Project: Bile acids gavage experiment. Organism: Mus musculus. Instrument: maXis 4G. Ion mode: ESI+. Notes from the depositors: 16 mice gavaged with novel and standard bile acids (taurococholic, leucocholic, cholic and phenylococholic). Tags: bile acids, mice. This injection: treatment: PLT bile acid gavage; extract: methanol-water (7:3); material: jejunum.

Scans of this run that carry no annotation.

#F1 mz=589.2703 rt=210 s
185.1304; 100
157.1364; 77
229.1548; 68
243.1330; 41
215.1385; 28
185.1659; 27
589.2725; 23
587.3411; 23
201.1190; 22
284.1953; 21
358.1718; 21
86.1019; 19
357.1718; 19
213.1656; 18
229.1187; 16
187.1078; 15
132.1040; 15
586.2588; 15
458.2242; 14
342.1676; 14
244.1283; 13
239.1744; 13
186.1242; 12
110.0762; 12
456.2373; 12
228.1349; 11
428.2466; 11
120.0838; 11
457.2350; 11
158.1404; 11
587.4022; 10
587.2727; 10
230.1591; 10
343.1917; 10
361.1579; 10
300.1569; 10

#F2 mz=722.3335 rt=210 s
200.1027; 100
215.1404; 76
315.1299; 69
243.1333; 53
314.1718; 44
409.1676; 44
129.1044; 31
298.1074; 28
244.0880; 28
296.1647; 25
480.2080; 23
391.1594; 23
331.1968; 21
166.0882; 21
205.0908; 19
341.1779; 19
442.2227; 18
201.1154; 18
281.1140; 18
225.1224; 17
229.1158; 17
172.1092; 17
463.1726; 16
147.0795; 16
183.0760; 16
392.1467; 15
279.1351; 14
279.0935; 14
344.1447; 14
342.1255; 14
245.0920; 14
301.1146; 13
244.1314; 13
258.1103; 13
226.1149; 12
183.1549; 12

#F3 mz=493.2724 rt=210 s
493.2790; 100
136.0789; 13
265.0857; 10
229.2043; 8
464.2553; 7
277.1154; 7
215.1398; 7
214.1897; 6
173.1277; 5
120.0848; 5
229.1552; 5
155.1181; 4
187.1097; 4
175.1222; 4
116.0730; 4
450.2347; 4
129.1073; 4
476.2534; 3
251.0687; 3
147.0773; 3
393.2166; 2
201.1210; 2
156.0783; 2
212.0992; 2
322.1386; 2
279.1318; 2
263.1383; 2
203.1022; 2
231.0968; 2
173.0968; 2
213.1555; 2
171.1134; 2
265.1270; 2
305.1595; 2
266.0858; 2
215.1008; 2

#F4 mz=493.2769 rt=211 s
265.0862; 100
493.2781; 77
155.1199; 46
229.2015; 42
251.0702; 31
136.0777; 31
266.0879; 22
119.0522; 18
464.2558; 12
120.0608; 12
214.1946; 11
129.1030; 10
419.1917; 9
110.0771; 8
178.0866; 8
322.1454; 8
98.0984; 8
476.2509; 7
187.1070; 7
252.0712; 7
253.0837; 6
450.2296; 6
86.1015; 6
183.1517; 6
120.0849; 6
213.1265; 6
147.1157; 5
100.0794; 5
243.1326; 5
365.1838; 5
141.1038; 5
267.0912; 5
112.1151; 5
269.0783; 5
227.1063; 4
215.1371; 4

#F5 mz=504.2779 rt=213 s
217.1341; 100
147.0780; 89
120.0850; 73
183.1532; 62
211.1479; 58
245.1300; 57
294.1447; 51
391.1954; 33
110.0746; 29
129.1062; 24
218.1380; 23
197.1314; 22
130.0545; 22
504.2744; 21
159.0893; 20
171.1145; 20
392.2007; 17
227.1091; 16
201.1260; 16
226.1164; 16
230.1320; 15
212.1376; 15
286.1350; 15
295.1477; 15
86.1011; 15
260.0897; 14
211.1076; 14
229.1195; 13
173.1338; 13
215.1385; 13
242.1521; 13
277.1167; 12
229.1567; 12
219.1373; 12
188.1123; 11
242.1124; 11

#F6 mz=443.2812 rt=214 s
187.1447; 100
110.0741; 21
86.1004; 18
215.1391; 16
120.0830; 14
136.0813; 12
129.1057; 11
116.0727; 9
188.1456; 8
229.1534; 8
102.0598; 8
141.1044; 7
147.1118; 7
183.1166; 7
84.0528; 6
214.1141; 6
155.0846; 6
143.1186; 6
173.1295; 6
127.0889; 6
156.0793; 6
169.1381; 5
206.1167; 5
169.0974; 5
213.0884; 5
197.1317; 5
159.0887; 5
244.1305; 5
175.1152; 5
200.1389; 5
157.1292; 4
243.1352; 4
226.1182; 4
173.0945; 4
202.0862; 4
158.0980; 4

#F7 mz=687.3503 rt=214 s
229.1538; 100
201.1222; 38
279.1347; 35
229.1160; 29
358.1628; 17
215.1360; 17
459.2090; 17
136.0792; 17
260.1262; 16
230.1575; 14
243.1331; 13
280.1310; 13
244.1304; 12
156.0795; 11
199.1079; 10
213.0890; 10
257.1219; 10
169.0978; 10
171.1136; 10
330.2032; 9
143.1200; 9
330.1661; 9
272.1649; 9
211.1406; 8
327.1619; 8
185.0929; 8
270.1799; 8
183.1510; 8
231.1027; 8
242.1523; 7
373.2133; 7
217.1375; 7
129.1068; 7
373.1794; 7
197.1299; 6
203.1048; 6

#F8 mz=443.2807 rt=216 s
187.1463; 100
215.1389; 40
110.0758; 35
229.1537; 28
86.1027; 28
116.0742; 27
136.0794; 21
216.1408; 21
120.0826; 20
173.0966; 14
188.1496; 14
102.0588; 13
197.1259; 13
169.0987; 12
129.1044; 12
175.1209; 11
201.1207; 11
254.1512; 10
169.1366; 10
212.1073; 10
239.1135; 10
101.0741; 10
141.1027; 10
176.0784; 9
127.0897; 9
84.0876; 9
129.0659; 9
147.0787; 9
146.0587; 9
157.1060; 9
173.1300; 9
130.0534; 9
177.0550; 9
155.0911; 8
158.0936; 8
184.1526; 8

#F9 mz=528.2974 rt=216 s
213.1232; 100
201.1230; 34
245.1138; 31
229.1538; 25
300.1546; 19
187.1099; 19
228.1342; 17
215.1407; 16
147.0802; 14
211.1432; 14
299.1742; 13
528.2945; 13
270.1801; 12
214.1272; 12
415.2104; 12
229.1242; 12
526.1347; 10
86.1006; 10
301.1611; 9
129.1052; 9
186.0873; 9
173.1301; 9
227.0973; 9
272.1767; 9
328.1833; 9
358.1927; 9
230.0783; 8
260.1591; 8
243.1319; 8
227.1781; 8
242.1482; 8
230.1131; 7
197.1292; 7
342.2014; 7
185.1700; 7
217.1221; 7

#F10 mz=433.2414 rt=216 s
185.1662; 100
120.0832; 70
86.1020; 68
143.1198; 68
116.0732; 52
227.1026; 49
201.1245; 49
129.1041; 47
263.1377; 46
171.1152; 42
110.0752; 38
188.0709; 36
431.2602; 36
136.0787; 30
199.1051; 30
215.1397; 30
213.1612; 28
197.1290; 27
318.1800; 27
84.0843; 26
173.1301; 25
329.1792; 23
301.1483; 22
147.1173; 21
243.1323; 20
229.1137; 20
200.1375; 20
205.1023; 20
187.1085; 19
102.0599; 19
230.1487; 18
155.0800; 18
414.2272; 18
183.1173; 17
187.0745; 17
201.0861; 16

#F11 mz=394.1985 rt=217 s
120.0846; 100
110.0748; 64
136.0772; 53
84.0853; 26
130.0687; 24
129.1052; 24
147.1138; 20
195.0882; 19
175.1217; 18
183.1151; 18
156.1051; 17
201.1235; 17
225.1006; 16
200.0804; 15
84.0488; 15
166.0951; 15
91.0612; 15
103.0603; 14
166.0614; 14
144.0847; 13
235.1011; 12
224.1098; 12
146.0635; 12
86.1000; 12
130.0917; 12
158.0926; 12
83.0662; 11
127.0893; 11
187.1139; 10
197.1024; 10
159.0896; 10
251.1570; 10
122.0776; 10
102.0594; 9
142.0859; 9
143.1207; 9

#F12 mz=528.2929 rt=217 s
213.1237; 100
215.1384; 67
201.1243; 48
229.1548; 25
245.1137; 25
228.1303; 24
229.1185; 22
147.0818; 22
173.1288; 22
300.1551; 21
214.1250; 21
244.1304; 18
415.2207; 18
171.1151; 17
299.1628; 16
136.0772; 14
183.1514; 13
187.1091; 13
260.1614; 12
212.1031; 12
327.2047; 11
326.2083; 11
243.1360; 11
265.1190; 11
156.0784; 10
227.1050; 10
102.0592; 10
211.1445; 10
230.1171; 10
185.1636; 9
166.0847; 9
130.0527; 9
143.1184; 9
200.1371; 9
315.2060; 9
342.1988; 8

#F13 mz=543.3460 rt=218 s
199.1807; 100
129.1071; 73
197.1311; 56
110.0751; 52
186.0875; 52
136.0809; 49
229.1563; 49
143.1204; 48
242.1499; 48
214.1552; 47
86.1027; 40
120.0862; 38
227.1788; 38
173.1290; 35
171.1159; 35
185.1695; 34
228.1343; 31
155.0843; 30
156.0778; 30
201.1261; 30
231.1122; 26
299.1681; 26
224.1458; 25
207.1151; 24
214.1248; 24
147.1117; 23
183.1539; 23
213.1617; 23
187.1083; 23
181.1005; 23
141.0683; 23
200.1857; 22
211.1420; 22
279.1679; 21
227.1116; 21
203.1374; 20

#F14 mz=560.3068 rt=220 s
296.1962; 100
314.2067; 51
247.1116; 36
445.2476; 22
244.1307; 22
201.1223; 22
229.1538; 16
297.1996; 16
183.1138; 15
245.1312; 14
215.1393; 13
446.2500; 11
417.2493; 11
315.2078; 10
86.1003; 10
560.3123; 8
310.1716; 8
369.2485; 7
190.0502; 7
243.1346; 7
116.0744; 7
376.1861; 6
229.1196; 6
211.1454; 6
173.1292; 6
346.1787; 5
217.1313; 5
104.0583; 5
217.0844; 5
169.1380; 5
208.0611; 5
120.0835; 4
129.1048; 4
298.2023; 4
213.1238; 4
330.1617; 4

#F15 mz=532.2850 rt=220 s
263.1384; 100
271.1415; 81
245.1504; 76
273.1455; 71
129.1044; 65
155.0846; 41
217.1201; 39
120.0851; 38
234.1250; 38
299.1679; 37
229.1532; 32
215.1403; 31
230.1121; 31
173.1302; 27
186.0869; 27
227.1749; 25
249.1223; 24
173.0918; 24
215.1024; 24
201.1222; 24
532.2819; 24
156.0854; 24
244.1651; 23
244.1318; 23
116.0746; 22
172.0770; 22
418.2150; 22
189.0910; 22
243.1434; 22
335.1358; 21
390.2079; 21
147.0774; 20
285.1541; 20
183.1510; 20
284.1284; 19
201.0870; 19

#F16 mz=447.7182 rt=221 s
244.1280; 100
195.0882; 92
120.0847; 83
185.1672; 46
129.1053; 42
187.1428; 40
86.1028; 37
233.1503; 32
215.1373; 31
281.1096; 30
143.1207; 28
110.0734; 23
187.1089; 21
213.1633; 21
263.1494; 20
173.1300; 20
308.1677; 19
155.0836; 18
244.1674; 18
423.1948; 18
234.1529; 18
178.0654; 17
245.1250; 16
156.0781; 16
167.0919; 16
243.1357; 16
185.0976; 15
196.0901; 15
136.0797; 14
201.1192; 14
272.1684; 14
229.1566; 13
219.1491; 12
183.1517; 12
197.1309; 12
201.0884; 12

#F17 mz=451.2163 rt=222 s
120.0841; 100
143.1202; 30
110.0747; 29
129.1041; 27
86.1022; 18
84.0862; 15
136.0818; 14
159.0941; 12
147.0467; 11
220.0958; 11
166.0650; 11
163.0412; 10
195.0891; 9
201.1210; 9
130.0946; 9
84.0509; 9
147.1181; 8
204.1024; 8
195.1145; 8
155.0870; 8
175.1193; 7
275.1754; 7
129.0685; 6
112.0907; 6
141.1042; 6
119.0529; 6
102.0590; 6
183.1180; 6
175.0392; 6
281.1076; 6
104.0541; 6
187.1422; 5
169.1379; 5
178.0589; 5
212.1018; 5
200.1453; 5

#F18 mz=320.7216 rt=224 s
244.1664; 100
110.0751; 64
129.1060; 57
188.0701; 50
143.1202; 49
84.0863; 46
147.1142; 41
120.0848; 28
175.1171; 27
130.0883; 26
86.1010; 26
226.1567; 25
156.0794; 22
189.0759; 20
126.0241; 20
199.1797; 16
136.0751; 16
245.1679; 16
213.1616; 14
111.0779; 13
183.1466; 12
95.0649; 12
195.1169; 11
210.1047; 11
158.0960; 11
169.0963; 11
116.0767; 11
226.1135; 10
141.1039; 10
227.1068; 10
132.0840; 10
159.0910; 10
130.1093; 10
147.0698; 9
209.1019; 9
160.0985; 9

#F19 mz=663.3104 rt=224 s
628.3420; 100
386.1677; 44
629.3370; 42
661.2960; 42
303.1298; 40
253.1258; 36
661.3444; 35
229.1521; 29
244.1244; 25
660.3828; 25
368.1557; 24
405.1740; 23
387.1638; 22
361.1902; 21
431.2299; 21
535.2129; 21
403.2114; 20
175.1230; 19
156.0790; 18
459.2141; 18
285.1150; 18
517.2012; 18
242.1499; 17
273.1352; 16
276.1439; 16
630.3301; 16
201.1227; 16
374.1684; 15
499.1945; 15
518.2080; 15
350.1370; 14
214.1181; 14
290.1412; 14
549.2458; 14
245.1300; 13
441.2149; 13

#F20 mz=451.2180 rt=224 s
120.0836; 100
281.1117; 49
143.1196; 43
129.1066; 42
187.1442; 30
215.1415; 28
229.1541; 27
308.1971; 23
292.2033; 23
110.0740; 21
204.1004; 20
220.0978; 20
201.1227; 19
244.1680; 16
187.1105; 15
86.1008; 13
116.0754; 13
136.0775; 13
147.0425; 13
102.0610; 12
230.1429; 11
197.1295; 11
84.0868; 11
195.0876; 11
212.1021; 10
200.1405; 10
291.1737; 10
155.0831; 10
159.1083; 10
275.1683; 10
166.0874; 10
147.0796; 10
245.1269; 9
217.0811; 9
244.1283; 9
243.1412; 9

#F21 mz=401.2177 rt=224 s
143.1203; 100
229.1544; 82
129.1041; 68
86.1007; 43
110.0763; 39
171.1137; 33
212.1027; 32
136.0788; 29
175.1183; 26
157.0996; 26
170.0934; 24
173.1302; 23
244.1638; 21
159.0920; 19
199.1079; 19
302.1512; 18
155.0825; 17
245.1851; 17
116.0731; 16
185.1655; 16
120.0843; 16
201.1261; 15
214.1189; 15
284.1931; 15
187.1018; 15
197.1265; 15
156.0789; 14
230.1568; 14
84.0500; 13
211.1504; 13
226.1541; 13
191.0932; 13
183.1134; 13
147.0813; 13
243.1309; 13
247.1432; 12

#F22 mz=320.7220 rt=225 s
244.1659; 100
143.1204; 53
129.1054; 52
147.1149; 51
110.0756; 49
86.1024; 45
188.0715; 40
130.0885; 33
84.0867; 31
126.0262; 22
199.1794; 18
189.0770; 17
120.0854; 17
136.0782; 15
226.1541; 13
245.1685; 13
156.0813; 12
146.0643; 11
185.1659; 9
195.0881; 9
132.0843; 9
159.0952; 9
116.0762; 8
173.1307; 8
111.0759; 8
175.1181; 7
227.1024; 7
108.0156; 7
223.1444; 7
122.0757; 7
170.0612; 7
209.1346; 7
183.1535; 7
211.1498; 7
102.0632; 6
227.1394; 6

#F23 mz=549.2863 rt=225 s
259.1664; 100
146.0844; 67
263.1410; 59
120.0837; 58
129.1057; 50
110.0751; 37
136.0755; 36
287.1562; 31
116.0739; 29
199.1093; 25
171.1137; 25
260.1683; 23
173.1291; 22
201.1225; 21
156.0797; 21
86.1018; 21
147.0795; 20
197.1265; 19
100.0809; 18
202.0877; 18
159.0907; 17
213.0880; 17
84.0852; 15
175.1210; 15
226.1546; 15
223.1544; 14
146.0349; 14
169.0983; 14
226.1162; 14
216.1227; 13
181.1007; 13
187.1081; 13
211.1503; 13
167.1199; 13
195.0106; 13
215.1379; 13

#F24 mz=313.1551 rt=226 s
120.0843; 100
110.0744; 70
84.0852; 61
103.0594; 35
129.1048; 28
86.1015; 26
84.0499; 22
121.0898; 17
140.0812; 15
130.0673; 13
96.0860; 12
194.0905; 12
132.0765; 12
175.1162; 11
223.1505; 11
167.0937; 11
189.0878; 11
206.1213; 11
147.1192; 11
157.0815; 10
201.1111; 10
126.0232; 10
209.1304; 10
102.0598; 10
183.1546; 10
122.0757; 9
186.0950; 9
113.0742; 9
170.0637; 9
120.0558; 9
164.1169; 9
174.1339; 8
249.1390; 8
179.0633; 8
157.1460; 8
125.0790; 8

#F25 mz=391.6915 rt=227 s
110.0751; 100
120.0832; 62
129.1036; 43
156.0775; 33
143.1205; 28
175.1210; 28
240.1342; 27
269.1580; 27
252.1092; 26
86.1007; 25
235.1110; 23
136.0788; 22
171.1160; 22
84.0865; 22
226.1221; 22
201.1239; 22
147.1155; 22
296.1208; 21
235.0793; 19
113.0760; 19
224.1198; 18
305.1412; 18
366.1766; 17
228.0620; 17
266.1247; 16
215.1397; 15
130.0678; 15
207.0895; 14
185.0526; 14
244.1597; 14
211.1065; 14
349.1462; 14
230.0710; 13
102.0620; 12
233.0926; 12
228.1348; 12

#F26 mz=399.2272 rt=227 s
212.1025; 100
110.0749; 79
129.1059; 58
130.0535; 56
147.0791; 46
120.0844; 43
171.1146; 43
156.0783; 40
214.1190; 38
244.1656; 34
143.1203; 31
86.1007; 29
136.0768; 26
116.0725; 25
124.0898; 25
175.1167; 25
183.1509; 25
185.1653; 24
201.1237; 19
84.0859; 19
199.1133; 18
184.1129; 18
228.1382; 17
235.1205; 17
186.1275; 16
269.1479; 16
102.0602; 16
173.1320; 15
227.1041; 15
229.1566; 14
260.1646; 14
239.1233; 14
167.0869; 13
84.0536; 13
155.1208; 13
187.1051; 13

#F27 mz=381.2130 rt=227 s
129.1057; 100
110.0749; 86
187.1441; 54
120.0848; 46
147.1160; 34
84.0865; 32
156.0781; 30
136.0786; 29
201.1265; 24
86.1003; 23
197.1292; 23
143.1227; 23
102.0599; 23
230.1509; 22
175.1229; 21
255.1081; 20
213.1224; 20
213.0918; 20
170.0644; 19
226.1558; 17
183.1478; 17
131.0838; 17
244.1632; 17
278.1212; 16
209.1253; 15
130.0555; 15
296.1405; 15
186.0872; 15
155.0829; 15
130.0891; 14
187.1009; 14
159.0912; 14
188.1473; 14
195.0887; 14
267.1194; 13
189.1292; 13

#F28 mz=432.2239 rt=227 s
129.1054; 100
227.1038; 87
110.0755; 71
185.1672; 64
147.1144; 61
120.0834; 58
187.1455; 53
84.0869; 52
199.1095; 47
143.1208; 46
156.0783; 41
86.1000; 38
136.0776; 33
175.1203; 32
159.0909; 32
173.1303; 29
183.1513; 28
204.1331; 28
201.1226; 27
155.0842; 27
276.1555; 26
318.1803; 25
242.1475; 25
187.1085; 25
197.1299; 23
229.1533; 23
111.0761; 22
244.1685; 22
189.0865; 21
321.1691; 20
215.1377; 20
187.0685; 20
254.1515; 19
243.1313; 19
258.1441; 19
237.1293; 19

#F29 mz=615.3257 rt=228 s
177.0557; 100
615.3284; 26
129.1048; 14
215.1405; 13
110.0740; 12
229.1563; 12
145.0303; 10
265.1569; 9
155.0822; 9
143.1215; 8
185.1311; 8
597.3042; 8
116.0745; 8
175.1234; 6
86.1024; 6
441.2042; 6
244.1341; 6
227.1053; 6
272.1685; 6
454.2984; 6
84.0858; 5
247.1346; 5
243.1031; 5
167.1215; 5
201.1258; 5
157.0987; 5
181.0981; 5
102.0595; 5
245.1273; 5
579.3110; 5
147.0793; 5
341.1791; 5
580.3154; 4
211.1442; 4
187.1125; 4
171.1139; 4

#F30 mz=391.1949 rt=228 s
110.0755; 100
129.1050; 88
120.0840; 76
266.1239; 41
86.1030; 40
187.1104; 38
136.0790; 38
147.1158; 36
84.0861; 30
175.1191; 28
104.0585; 27
113.0762; 25
102.0595; 21
263.1148; 20
156.0775; 18
215.1396; 18
130.0881; 18
229.1587; 18
185.0913; 18
201.1231; 18
257.1670; 17
224.1155; 16
269.1620; 16
159.0859; 16
240.1354; 16
315.1676; 16
235.1170; 15
186.0909; 15
130.0685; 15
255.1428; 15
235.0856; 14
145.0642; 14
158.1001; 14
141.1042; 14
130.1070; 14
244.1317; 14
